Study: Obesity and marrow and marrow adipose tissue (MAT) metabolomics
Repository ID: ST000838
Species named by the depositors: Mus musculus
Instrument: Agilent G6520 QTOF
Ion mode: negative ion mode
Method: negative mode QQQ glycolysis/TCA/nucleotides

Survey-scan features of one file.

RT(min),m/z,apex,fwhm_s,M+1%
4.20,487.285,1.4e3,42,-
4.20,380.980,1.3e3,110,-
4.20,419.209,1.1e3,29,-
4.20,259.925,9.1e2,78,-
4.20,274.883,7.7e2,8,-
4.20,387.189,7.6e2,7,-
4.25,389.171,8.4e2,9,-
4.27,230.989,1.3e3,49,-
4.27,444.981,8.5e2,33,-
4.28,330.981,1.2e3,29,-
4.28,221.084,7.8e2,20,-
4.28,447.230,7.4e2,11,-
4.30,299.203,8.2e2,12,-
4.32,401.206,7.5e2,25,-
4.33,403.205,7.9e2,10,-
4.33,338.900,7.6e2,99,-
4.33,330.091,7.5e2,17,-
4.35,285.106,1.4e3,24,-
4.35,297.031,8.1e2,11,-
4.35,347.092,7.8e2,6,-
4.37,119.021,1.4e3,21,-
4.37,445.228,7.9e2,10,-
4.37,472.248,7.5e2,25,-
4.38,361.183,1.2e3,20,-
4.40,177.046,1.1e3,17,-
4.40,253.018,1.0e3,10,-
4.40,291.106,8.5e2,6,-
4.45,290.911,1.3e3,129,-
4.45,119.022,1.2e3,9,-
4.45,309.103,7.5e2,37,-
4.46,128.036,1.6e3,14,-
4.48,388.135,1.0e3,12,-
4.50,275.113,1.4e3,20,-
4.50,421.224,1.3e3,16,32
4.50,250.982,1.1e3,10,-
4.51,430.977,1.0e3,17,-
4.53,415.186,8.8e2,45,-
4.53,171.104,8.5e2,24,-
4.55,304.068,9.0e2,60,-
4.55,173.083,8.4e2,6,-
4.55,155.947,7.5e2,20,-
4.56,316.066,1.3e3,118,-
4.56,128.032,1.2e3,24,-
4.58,257.929,1.2e3,107,-
4.58,317.116,8.6e2,12,-
4.61,341.037,9.5e2,77,-
4.61,253.017,8.9e2,18,-
4.63,447.231,7.3e2,5,-
4.65,356.999,1.5e3,89,-
4.65,377.185,7.5e2,10,-
4.66,250.044,1.3e3,8,-
4.66,265.152,1.2e3,44,-
4.66,297.032,8.9e2,29,-
4.66,180.993,8.9e2,19,-
4.68,173.960,1.6e3,44,-
4.68,419.220,7.6e2,17,-
4.70,330.978,1.2e3,11,-
4.70,486.256,7.6e2,9,-
4.70,309.107,7.4e2,16,-
4.71,209.067,1.2e3,18,-
4.71,288.071,1.1e3,183,-
4.73,263.060,1.5e3,50,-
4.73,276.054,1.2e3,91,-
4.73,211.934,1.1e3,68,-
4.73,430.979,9.4e2,40,-
4.73,270.903,9.3e2,8,-
4.73,372.140,8.7e2,54,-
4.75,421.229,1.3e3,129,-
4.76,153.870,8.8e2,125,-
4.78,325.187,1.2e3,146,-
4.80,129.094,1.1e3,12,-
4.80,128.036,9.5e2,11,-
4.80,388.141,7.6e2,26,-
4.81,461.269,9.4e2,46,-
4.81,529.287,7.5e2,13,-
4.83,470.257,8.7e2,44,-
4.83,377.187,7.3e2,5,-
4.85,515.285,8.3e2,38,-
4.88,293.181,9.3e2,35,-
4.88,195.037,8.8e2,49,-
4.88,331.110,8.7e2,14,-
4.91,164.839,9.7e2,65,-
4.91,489.284,8.1e2,9,-
4.91,326.030,7.5e2,12,-
4.95,262.069,9.3e2,14,-
4.96,259.925,9.2e2,21,-
4.96,276.936,8.4e2,64,-
4.98,275.114,1.3e3,11,-
4.98,199.100,1.2e3,15,-
4.98,250.046,8.5e2,10,-
5.00,299.206,1.0e3,39,-
5.00,350.861,9.2e2,10,-
5.03,263.058,1.1e3,10,-
5.03,269.249,8.7e2,30,-
5.05,212.934,9.1e2,27,-
5.06,275.112,1.0e3,7,-
5.06,529.287,7.8e2,7,-
5.08,253.021,1.0e3,32,-
5.09,193.057,1.2e3,17,-
5.11,270.901,1.2e3,20,-
